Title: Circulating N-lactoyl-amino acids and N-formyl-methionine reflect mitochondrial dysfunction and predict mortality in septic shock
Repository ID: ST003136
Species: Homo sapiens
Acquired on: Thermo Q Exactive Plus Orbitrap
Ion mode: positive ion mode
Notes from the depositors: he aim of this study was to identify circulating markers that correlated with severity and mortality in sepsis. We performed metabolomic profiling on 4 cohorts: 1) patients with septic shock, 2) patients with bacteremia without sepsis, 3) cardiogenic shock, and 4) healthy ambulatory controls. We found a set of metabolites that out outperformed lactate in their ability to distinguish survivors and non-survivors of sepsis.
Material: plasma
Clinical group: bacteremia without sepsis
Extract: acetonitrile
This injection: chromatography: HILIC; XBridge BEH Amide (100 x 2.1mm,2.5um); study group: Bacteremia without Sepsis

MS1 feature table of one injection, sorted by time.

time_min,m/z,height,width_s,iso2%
4.13,94.065,8.2e5,8,-
4.13,175.079,6.5e5,6,-
4.13,253.056,5.9e5,6,-
4.13,723.881,5.1e5,7,-
4.13,136.076,5.0e5,8,-
4.13,247.048,5.0e5,6,-
4.13,198.062,3.9e5,6,-
4.13,890.015,3.8e5,6,33
4.13,74.071,3.7e5,7,-
4.13,275.124,3.1e5,6,-
4.13,685.925,2.9e5,7,-
4.13,233.152,2.9e5,7,-
4.13,176.128,2.5e5,9,-
4.13,894.011,2.1e5,5,-
4.13,234.167,1.9e5,7,-
4.13,397.111,1.7e5,6,-
4.13,163.086,1.7e5,7,-
4.13,912.929,1.7e5,6,-
4.13,297.106,1.6e5,6,-
4.13,502.117,1.6e5,12,-
4.13,261.094,1.5e5,8,-
4.13,220.044,1.4e5,5,-
4.13,71.049,1.4e5,7,-
4.13,915.991,1.3e5,5,-
4.13,99.067,1.2e5,16,-
4.13,105.070,1.1e5,6,-
4.13,135.003,1.0e5,9,-
4.13,174.055,1.0e5,9,-
4.13,236.171,9.7e4,7,-
4.13,765.866,9.5e4,5,-
4.13,687.923,8.7e4,6,-
4.13,214.090,8.2e4,15,-
4.13,457.161,7.4e4,11,-
4.13,477.213,7.0e4,12,-
4.13,115.075,6.6e4,7,-
4.13,769.831,6.5e4,6,-
4.13,116.082,5.9e4,49,-
4.13,244.001,5.8e4,8,-
4.13,228.232,5.8e4,58,-
4.13,334.137,4.7e4,8,-
4.15,281.113,1.1e6,5,-
4.15,303.095,1.1e6,5,-
4.15,702.952,6.5e5,7,36
4.15,646.416,4.9e5,7,9
4.15,513.299,4.2e5,9,-
4.15,228.026,2.5e5,8,-
4.15,371.123,1.9e5,6,-
4.15,173.081,1.9e5,7,-
4.15,725.879,1.9e5,6,-
4.15,206.045,1.6e5,7,-
4.15,330.166,1.4e5,7,-
4.15,188.034,1.1e5,8,-
4.15,339.166,1.1e5,6,-
4.15,528.142,9.0e4,3,-
4.15,316.114,7.6e4,9,-
4.17,296.149,9.1e5,7,-
4.17,290.135,5.1e5,12,-
4.17,154.061,2.7e5,5,-
4.17,254.136,2.5e5,7,-
4.17,651.371,2.4e5,7,-
4.17,313.086,2.3e5,6,-
4.17,495.241,2.1e5,9,-
4.17,162.076,1.9e5,10,-
4.17,214.144,1.3e5,13,-
4.17,257.155,1.3e5,8,-
4.17,149.019,1.2e5,5,-
4.17,539.268,9.6e4,8,-
4.17,399.326,7.4e4,5,-
4.17,263.110,7.2e4,6,-
4.17,511.215,7.2e4,6,-
4.17,529.294,6.7e4,11,-
4.17,417.336,6.4e4,5,-
4.17,155.045,4.9e4,11,-
4.19,122.081,8.5e5,13,-
4.19,138.013,2.1e5,11,-
4.19,359.124,1.9e5,14,-
4.19,203.139,1.8e5,6,-
4.19,629.389,1.6e5,8,-
4.19,304.212,1.6e5,8,-
4.19,203.053,9.9e4,11,-
4.19,141.102,9.4e4,8,-
4.19,248.078,9.3e4,5,-
4.19,664.369,8.8e4,6,-
4.19,143.082,6.9e4,58,-
4.19,429.233,6.5e4,7,-
4.19,256.118,6.4e4,6,-
4.19,189.160,5.7e4,6,-
4.21,444.223,3.8e5,5,-
4.21,176.066,3.4e5,7,-
4.21,326.146,2.8e5,7,-
4.21,309.142,2.4e5,6,-
4.21,268.090,2.4e5,5,-
4.21,223.021,2.0e5,6,-
4.21,247.112,1.9e5,7,-
4.21,495.148,1.3e5,6,-
4.21,244.079,8.1e4,5,-
4.21,270.170,6.9e4,5,-
4.21,187.058,6.7e4,12,-
4.21,136.062,5.7e4,18,-
4.23,407.189,9.3e5,6,-
4.23,815.817,7.2e5,9,-
4.23,511.284,2.8e5,6,-
4.23,451.215,2.7e5,7,-
4.23,257.074,2.0e5,7,-
4.23,423.162,1.9e5,5,-
4.23,385.207,1.7e5,5,-
4.23,101.104,1.6e5,6,-
4.23,489.299,1.5e5,7,-
4.23,158.093,1.2e5,7,-
4.23,386.124,6.9e4,18,-
4.23,306.166,6.3e4,5,-
4.23,103.039,6.1e4,12,-
4.23,183.075,6.1e4,8,-
4.25,363.162,1.0e6,5,-
4.25,981.950,4.2e5,7,-
4.25,985.948,3.7e5,7,-
4.25,341.181,3.4e5,5,-
4.25,188.092,1.9e5,6,-
4.25,379.136,1.6e5,5,-
4.25,104.769,1.2e5,6,-
4.25,948.987,9.9e4,9,-
4.25,170.081,5.1e4,14,-
4.27,319.136,8.0e5,5,-
4.27,173.129,5.2e5,7,-
4.27,297.154,5.0e5,6,-
4.27,100.991,4.4e5,6,-
4.27,101.105,4.0e5,6,-
4.27,428.249,2.6e5,3,-
4.27,472.275,2.5e5,5,-
4.27,194.103,1.3e5,9,-
4.27,516.301,1.2e5,5,-
4.27,184.064,8.2e4,6,-
4.27,291.138,7.9e4,12,-
4.27,75.031,7.1e4,6,-
4.27,159.076,7.0e4,14,-
4.27,376.511,6.7e4,5,-
4.27,208.118,6.3e4,11,-
4.27,479.201,5.4e4,12,-
4.29,188.067,6.8e5,6,-
4.29,313.931,2.6e5,8,-
4.29,218.139,1.6e5,5,-
4.29,891.942,1.6e5,7,-
4.29,818.888,1.4e5,6,-
4.29,190.107,1.4e5,12,-
4.29,386.984,1.1e5,7,-
4.29,331.942,9.8e4,7,-
4.29,837.889,9.4e4,9,-
4.29,531.895,8.9e4,6,-
4.29,266.106,8.6e4,16,-
4.29,659.805,7.8e4,7,-
4.29,285.936,7.5e4,6,-
4.29,93.065,7.3e4,9,-
4.29,327.155,7.2e4,6,-
4.29,103.050,7.0e4,8,-
4.29,227.236,6.0e4,6,-
4.31,88.431,1.1e6,6,-
4.31,86.426,4.2e5,8,-
4.31,132.066,3.9e5,6,-
4.31,90.055,3.7e5,6,-
4.31,301.118,3.1e5,5,-
4.31,86.539,3.1e5,7,-
4.31,212.103,3.0e5,6,-
4.31,558.883,2.7e5,7,-
4.31,286.115,2.6e5,14,-
4.31,92.878,2.4e5,6,-
4.31,337.142,2.0e5,26,-
4.31,198.719,1.8e5,7,-
4.31,477.150,1.6e5,5,-
4.31,618.384,1.4e5,9,-
4.31,535.203,1.4e5,4,-
4.31,640.370,1.2e5,7,-
4.31,686.796,9.1e4,6,-
4.31,499.132,8.0e4,7,-
4.31,194.463,7.2e4,6,-
4.31,364.142,6.7e4,14,-
4.31,401.192,6.0e4,5,-
4.31,173.092,5.3e4,6,-
4.31,168.096,5.1e4,11,-
4.31,205.061,4.9e4,13,-
4.33,582.127,1.1e6,5,8
4.33,275.110,1.0e6,5,-
4.33,432.143,9.8e5,5,-
4.33,505.185,9.6e5,5,-
4.33,245.077,8.1e5,6,-
4.33,267.059,6.2e5,6,-
4.33,396.072,5.5e5,4,-
4.33,374.090,3.1e5,4,-
4.33,412.046,2.3e5,5,-
4.33,384.223,2.3e5,4,-
4.33,822.920,2.0e5,7,-
4.33,209.056,1.8e5,6,-
4.33,402.112,1.7e5,7,-
4.33,898.936,1.4e5,14,-
4.33,414.054,1.3e5,5,-
4.33,230.139,1.1e5,11,-
4.33,497.122,1.0e5,5,-
4.33,108.044,9.5e4,6,-
4.33,184.528,8.5e4,6,-
4.33,598.088,6.9e4,12,-
4.33,312.155,6.4e4,26,-
4.33,164.074,6.2e4,11,-
4.33,71.060,4.7e4,12,-
4.33,155.070,4.6e4,21,-
4.35,242.068,1.2e6,6,-
4.35,396.043,1.0e6,7,-
4.35,115.087,7.1e5,8,-
4.35,263.139,5.5e5,6,-
4.35,546.254,1.7e5,6,-
4.35,324.058,1.5e5,6,-
4.35,125.004,1.3e5,6,-
4.35,408.179,1.3e5,21,-
4.35,368.048,1.2e5,5,-
4.35,126.012,1.2e5,6,-
4.35,203.116,1.2e5,11,-
4.35,162.022,1.0e5,5,-
4.35,238.128,9.9e4,6,-
4.35,352.053,9.3e4,5,-
4.35,96.081,9.2e4,6,-
4.35,167.027,9.2e4,5,-
4.35,193.082,8.2e4,5,-
4.35,454.093,8.0e4,7,-
4.35,156.022,7.9e4,6,-
4.35,210.021,7.6e4,7,-
4.35,487.284,7.6e4,9,-
4.35,279.158,7.4e4,19,-
4.35,111.055,6.0e4,17,-
4.35,70.065,5.1e4,15,-
4.35,286.060,5.1e4,5,-
4.37,242.100,1.2e6,5,-
4.37,302.196,9.5e5,7,-
4.37,191.114,9.5e5,7,-
4.37,155.043,2.8e5,10,-
4.37,314.123,1.8e5,4,-
4.37,116.034,1.6e5,6,-
4.37,258.074,1.2e5,4,-
4.37,134.058,8.0e4,5,-
4.39,231.084,6.6e5,5,-
4.39,632.400,4.0e5,6,-
4.39,226.128,2.8e5,5,-
4.39,304.162,2.5e5,5,-
4.39,403.320,2.0e5,5,-
4.39,159.149,1.9e5,11,-
4.39,615.373,1.8e5,6,-
4.39,385.310,1.7e5,6,-
4.39,163.096,1.6e5,4,-
4.39,152.071,1.3e5,6,-
4.39,171.017,1.1e5,10,-
4.39,606.348,1.0e5,8,-
4.39,269.150,9.0e4,5,-
4.39,89.071,8.4e4,17,-
4.39,188.128,7.1e4,8,-
4.39,135.044,6.7e4,7,-
4.39,126.091,6.1e4,42,-
4.39,288.181,6.1e4,17,-
4.41,221.092,5.7e5,7,-
4.41,291.191,4.1e5,5,-
4.41,380.095,3.8e5,5,-
4.41,182.079,3.7e5,5,-
4.41,489.208,2.7e5,5,-
4.41,279.134,2.7e5,6,-
4.41,243.134,2.1e5,8,-
4.41,340.197,1.7e5,5,-
4.41,519.088,1.6e5,10,-
4.41,237.087,1.2e5,10,-
4.41,616.374,1.2e5,6,-
4.41,224.101,1.1e5,9,-
4.41,597.363,9.7e4,5,-
4.41,132.112,6.4e4,7,-
4.41,997.945,6.4e4,5,-
4.41,637.356,6.1e4,8,-
4.41,172.083,5.9e4,5,-
4.41,277.097,5.8e4,5,-
4.41,116.082,5.2e4,12,-
4.41,264.155,4.7e4,5,-
4.43,199.063,1.1e6,6,-
4.43,503.114,1.0e6,11,10
4.43,304.154,5.3e5,6,-
4.43,88.076,5.1e5,17,-
4.43,80.050,4.7e5,64,-
4.43,348.238,4.5e5,6,-
4.43,274.165,3.5e5,6,-
4.43,268.090,3.1e5,8,-
4.43,284.064,1.3e5,6,-
4.43,919.885,1.0e5,7,-
4.43,140.037,1.0e5,5,-
4.43,350.078,8.4e4,6,-
4.43,115.075,7.3e4,5,-
4.43,682.379,7.1e4,8,-
4.43,746.468,6.7e4,6,-
4.43,141.066,6.6e4,21,-
4.43,257.113,4.8e4,5,-
4.43,128.046,4.5e4,14,-
4.45,221.045,1.1e6,6,-
4.45,906.940,9.5e5,5,-
4.45,158.081,4.1e5,5,-
4.45,72.081,2.8e5,10,-
4.45,176.066,2.5e5,7,-
4.45,205.155,2.3e5,8,-
4.45,275.124,1.9e5,10,-
4.45,288.101,1.4e5,5,-
4.45,140.071,1.1e5,5,-
4.45,197.078,1.1e5,6,-
4.45,428.218,1.1e5,6,-
4.45,231.134,9.6e4,5,-
4.45,237.019,9.2e4,4,-
4.45,297.106,9.2e4,5,-
4.45,215.103,8.6e4,5,-
4.45,127.050,8.0e4,6,-
4.45,88.870,7.9e4,8,-
4.45,176.092,6.3e4,7,-
4.45,426.109,6.0e4,10,-
4.45,180.063,5.9e4,6,-
4.45,159.092,5.9e4,10,-
4.45,131.084,5.7e4,6,-
4.45,292.174,4.7e4,7,-
4.45,82.065,4.6e4,7,-
4.47,148.097,5.4e5,6,-
4.47,475.247,3.2e5,6,-
4.47,172.097,2.9e5,11,-
4.47,156.065,1.8e5,5,-
4.47,928.920,1.3e5,11,-
4.47,497.092,1.1e5,7,-
4.47,392.095,1.0e5,5,-
4.47,174.076,8.1e4,5,-
4.47,99.067,7.8e4,14,-
4.47,196.058,7.3e4,6,-
4.47,171.113,7.0e4,8,-
4.47,217.068,6.3e4,7,-
4.49,129.102,5.3e5,7,-
4.49,353.192,2.5e5,8,-
4.49,186.112,1.8e5,6,-
4.49,120.066,1.5e5,5,-
4.49,157.072,1.5e5,6,-
4.49,324.080,8.5e4,7,-
4.49,289.071,6.4e4,30,-
4.49,883.824,4.6e4,6,-
4.51,122.081,1.1e6,7,-
4.51,114.055,9.1e5,4,-
4.51,222.097,7.8e5,10,-
4.51,186.076,6.0e5,8,-
4.51,199.058,4.6e5,5,-
4.51,162.076,4.4e5,6,-
4.51,104.103,4.0e5,11,-
4.51,138.055,4.0e5,10,-
4.51,184.058,3.6e5,5,-
4.51,104.071,3.4e5,16,-
4.51,277.176,3.2e5,4,-
4.51,230.139,3.1e5,6,-
4.51,104.992,3.1e5,14,-
4.51,465.169,2.9e5,6,-
4.51,370.086,2.7e5,8,-
4.51,951.912,2.2e5,6,-
4.51,430.161,2.2e5,12,-
4.51,206.040,2.1e5,5,-
4.51,192.123,1.9e5,6,-
4.51,126.055,1.9e5,11,-
4.51,128.954,1.8e5,8,-
4.51,392.067,1.6e5,6,-
4.51,198.087,1.4e5,6,-
4.51,182.102,1.1e5,5,-
4.51,321.078,1.1e5,6,-
4.51,74.071,1.0e5,6,-
4.51,592.368,9.7e4,4,-
4.51,585.270,9.5e4,7,-
4.51,73.076,8.7e4,32,-
4.51,475.111,7.1e4,10,-
4.51,245.113,6.7e4,6,-
4.51,110.071,6.6e4,12,-
4.51,346.222,6.1e4,8,-
4.51,189.179,6.1e4,12,-
4.51,157.975,5.1e4,12,-
4.51,859.798,4.9e4,6,-
4.53,139.050,7.8e5,6,-
4.53,128.071,4.0e5,7,-
4.53,87.063,3.8e5,6,-
4.53,187.058,3.6e5,5,-
4.53,85.028,3.3e5,4,-
4.53,189.073,2.7e5,6,-
4.53,359.124,2.7e5,12,-
4.53,215.064,2.3e5,5,-
4.53,120.102,1.9e5,7,-
4.53,90.055,1.6e5,6,-
4.53,857.802,1.6e5,8,-
4.53,284.020,1.3e5,6,-
4.53,816.820,1.1e5,11,-
4.53,279.031,9.6e4,6,-
4.53,72.044,8.6e4,7,-
4.53,80.948,8.6e4,6,-
4.53,375.098,6.2e4,8,-
4.53,127.087,5.5e4,7,-
4.55,154.047,1.1e6,5,-
4.55,926.912,1.0e6,5,-
4.55,162.014,9.3e5,5,-
4.55,114.066,6.1e5,52,-
4.55,144.066,5.5e5,7,-
4.55,105.104,3.8e5,16,-
4.55,194.022,3.7e5,5,-
4.55,408.099,2.7e5,7,-
4.55,148.043,2.4e5,6,-
4.55,240.121,2.0e5,6,-
